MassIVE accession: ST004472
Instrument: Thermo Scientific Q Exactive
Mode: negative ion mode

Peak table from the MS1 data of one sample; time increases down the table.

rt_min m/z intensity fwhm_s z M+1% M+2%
15.30 442.992 9.9e4 7 - - -
15.30 117.001 8.4e4 3 - - -
15.30 74.024 7.9e4 9 - - -
15.30 123.048 7.8e4 8 - - -
15.30 176.044 6.8e4 3 - - -
15.31 236.065 3.3e5 8 - - -
15.31 197.048 3.1e5 6 - - -
15.31 381.009 2.0e5 13 - - -
15.31 118.051 1.7e5 46 - - -
15.31 227.004 1.3e5 6 - - -
15.31 101.006 1.1e5 3 - - -
15.31 557.953 9.2e4 2 - - -
15.31 638.946 9.0e4 7 - - -
15.31 258.047 7.5e4 14 - - -
15.31 222.030 6.3e4 3 - - -
15.31 183.069 6.1e4 2 - - -
15.32 196.994 4.0e5 7 - - -
15.32 166.983 3.1e5 7 - - -
15.32 260.998 2.0e5 25 - - -
15.32 283.028 1.4e5 26 - - -
15.32 306.018 1.1e5 4 - - -
15.32 140.837 9.8e4 6 - - -
15.32 215.014 9.8e4 3 - - -
15.32 98.975 9.6e4 6 - - -
15.32 494.969 8.9e4 6 - - -
15.32 239.039 8.4e4 3 - - -
15.32 262.877 7.7e4 7 - - -
15.32 681.961 7.4e4 6 - - -
15.32 180.087 6.1e4 2 - - -
15.32 425.004 5.9e4 3 - - -
15.32 346.010 5.2e4 6 - - -
15.33 305.191 2.1e5 8 - - -
15.33 360.989 1.5e5 11 - - -
15.33 412.991 1.3e5 6 - - -
15.33 76.970 1.2e5 3 - - -
15.33 99.038 1.0e5 8 - - -
15.33 365.031 7.5e4 9 - - -
15.33 552.025 5.7e4 3 - - -
15.33 411.982 4.1e4 5 - - -
15.34 434.948 1.8e5 14 - - -
15.34 140.839 6.3e4 5 - - -
15.34 622.916 5.4e4 4 - - -
15.34 227.201 4.9e4 3 - - -
15.35 83.025 4.1e5 5 - - -
15.35 352.945 2.3e5 15 - - -
15.35 100.009 1.8e5 22 - - -
15.35 235.181 9.9e4 7 - - -
15.35 343.001 9.2e4 13 - - -
15.35 219.175 5.5e4 6 - - -
15.35 178.983 5.1e4 3 - - -
15.35 475.949 4.7e4 7 - - -
15.35 257.015 4.3e4 4 - - -
15.35 140.974 4.0e4 4 - - -
15.36 147.946 4.2e5 13 - - -
15.36 123.902 3.5e5 3 - - -
15.36 140.998 3.2e5 9 - - -
15.36 299.006 2.9e5 32 - - -
15.36 258.986 1.9e5 17 - - -
15.36 104.035 1.5e5 5 - - -
15.36 313.171 7.8e4 18 - - -
15.36 141.051 6.1e4 6 - - -
15.36 93.034 5.0e4 4 - - -
15.36 140.976 4.5e4 6 - - -
15.36 130.060 4.5e4 5 - - -
15.36 141.054 4.2e4 6 - - -
15.36 412.966 4.2e4 5 - - -
15.37 224.165 4.2e5 9 1 15 -
15.37 154.947 2.6e5 10 - - -
15.37 141.041 2.0e5 4 - - -
15.37 149.944 1.7e5 9 - - -
15.37 305.195 1.2e5 2 - - -
15.37 156.998 1.1e5 8 - - -
15.37 232.979 1.1e5 10 - - -
15.37 158.988 1.0e5 34 - - -
15.37 105.955 5.4e4 6 - - -
15.37 250.144 4.7e4 6 - - -
15.37 556.943 4.5e4 5 - - -
15.37 77.015 4.4e4 5 - - -
15.37 447.034 4.3e4 4 - - -
15.37 246.857 4.1e4 8 - - -
15.37 615.990 4.1e4 5 - - -
15.38 103.956 1.3e5 6 - - -
15.38 278.986 7.5e4 13 - - -
15.38 244.993 6.1e4 5 - - -
15.38 174.954 5.8e4 3 - - -
15.38 122.024 5.6e4 5 - - -
15.38 338.998 5.0e4 17 - - -
15.38 283.023 4.5e4 5 - - -
15.38 392.937 4.4e4 4 - - -
15.39 141.072 3.9e5 3 - - -
15.39 134.047 3.8e5 3 1 9 13
15.39 235.953 1.9e5 7 - - -
15.39 140.992 1.5e5 9 - - -
15.39 278.000 1.4e5 7 - - -
15.39 141.043 1.4e5 3 - - -
15.39 242.994 1.2e5 6 - - -
15.39 313.930 1.0e5 3 - - -
15.39 162.939 5.9e4 4 - - -
15.39 344.958 5.4e4 5 - - -
15.39 355.977 5.1e4 3 - - -
15.39 232.924 4.5e4 10 - - -
15.39 245.996 4.4e4 4 - - -
15.40 147.962 7.1e4 7 - - -
15.40 173.957 5.1e4 2 - - -
15.40 198.965 4.8e4 5 - - -
15.41 101.981 3.4e5 5 - - -
15.41 98.974 1.3e5 10 - - -
15.41 141.040 1.0e5 3 - - -
15.41 148.969 8.9e4 6 - - -
15.41 293.999 7.5e4 7 - - -
15.41 126.859 6.0e4 10 - - -
15.41 72.009 5.4e4 7 - - -
15.41 421.001 4.9e4 7 - - -
15.41 102.056 4.9e4 11 - - -
15.42 73.029 3.9e5 3 - - -
15.42 140.008 4.3e4 10 - - -
15.42 352.006 4.2e4 5 - - -
15.42 147.022 9.4e4 7 - - -
15.42 239.039 8.5e4 7 - - -
15.42 200.023 5.1e4 4 - - -
15.42 196.072 4.6e4 26 - - -
15.42 141.052 4.5e4 2 - - -
15.42 474.940 4.2e4 9 - - -
15.43 146.908 1.6e5 5 - - -
15.43 132.923 7.2e4 9 - - -
15.43 188.939 7.0e4 41 - - -
15.43 103.022 4.9e4 20 - - -
15.43 148.906 4.8e4 6 - - -
15.43 248.985 4.0e4 3 - - -
15.43 131.044 4.0e4 4 - - -
15.44 96.976 1.4e5 69 - - -
15.44 135.971 8.5e4 11 - - -
15.44 140.798 6.9e4 6 - - -
15.44 141.235 6.0e4 3 - - -
15.44 173.957 4.5e4 6 - - -
15.44 237.952 4.1e4 3 - - -
15.44 140.910 4.1e4 5 - - -
15.44 166.062 3.9e4 3 - - -
15.45 117.928 2.8e5 7 - - -
15.45 138.019 2.3e5 7 - - -
15.45 222.915 1.7e5 5 - - -
15.45 99.926 1.5e5 9 - - -
15.45 160.935 1.2e5 5 - - -
15.45 141.966 1.1e5 5 - - -
15.45 115.920 9.6e4 9 - - -
15.45 256.995 8.3e4 79 - - -
15.45 304.855 7.3e4 5 - - -
15.45 171.957 6.9e4 10 - - -
15.45 156.944 4.3e4 3 - - -
15.46 76.970 1.8e5 9 - - -
15.46 159.939 1.0e5 6 - - -
15.46 98.975 8.5e4 3 - - -
15.46 118.927 6.9e4 6 - - -
15.46 205.867 6.1e4 58 - - -
15.46 115.939 6.0e4 103 - - -
15.46 137.024 5.4e4 13 - - -
15.46 93.034 4.9e4 5 - - -
15.46 177.983 4.2e4 9 - - -
15.46 367.046 4.2e4 5 - - -
15.47 85.999 1.9e5 7 - - -
15.47 219.175 5.4e4 9 - - -
15.47 142.012 4.8e4 13 - - -
15.48 270.942 1.9e5 42 - - -
15.48 100.985 1.5e5 33 - - -
15.48 202.026 6.7e4 11 - - -
15.48 262.955 5.7e4 14 - - -
15.48 254.961 5.0e4 21 - - -
15.48 130.060 4.2e4 8 - - -
15.49 116.972 1.5e5 13 - - -
15.49 98.975 8.8e4 5 - - -
15.49 134.973 6.1e4 30 - - -
15.49 105.955 4.4e4 6 - - -
15.50 162.960 9.9e4 48 - - -
15.50 99.038 8.4e4 3 - - -
15.51 255.233 1.9e5 66 - - -
15.51 145.050 4.0e4 15 - - -
15.52 104.035 1.0e5 12 - - -
15.52 283.264 8.3e4 53 - - -
15.53 127.897 2.6e5 75 - - -
15.53 203.869 5.8e4 65 - - -
15.53 157.994 5.5e4 44 - - -
15.53 182.988 4.7e4 10 - - -
15.56 144.975 1.1e5 32 - - -
15.56 141.966 7.8e4 2 - - -
15.56 105.955 5.6e4 8 - - -
15.57 140.998 1.4e5 4 - - -
15.57 140.992 9.4e4 4 - - -
15.57 458.909 4.3e4 34 - - -
15.58 76.970 1.7e5 13 - - -
15.59 142.073 8.0e4 6 - - -
15.61 154.940 5.0e4 24 - - -
15.62 129.055 1.4e5 23 - - -
15.63 147.023 4.8e4 4 - - -
15.63 77.015 4.4e4 10 - - -
15.64 186.103 1.2e5 48 1 12 -
15.64 156.998 1.1e5 68 - - -
15.64 310.935 9.0e4 46 - - -
15.64 365.051 8.3e4 56 - - -
15.64 294.903 6.4e4 39 - - -
15.64 99.038 6.3e4 6 - - -
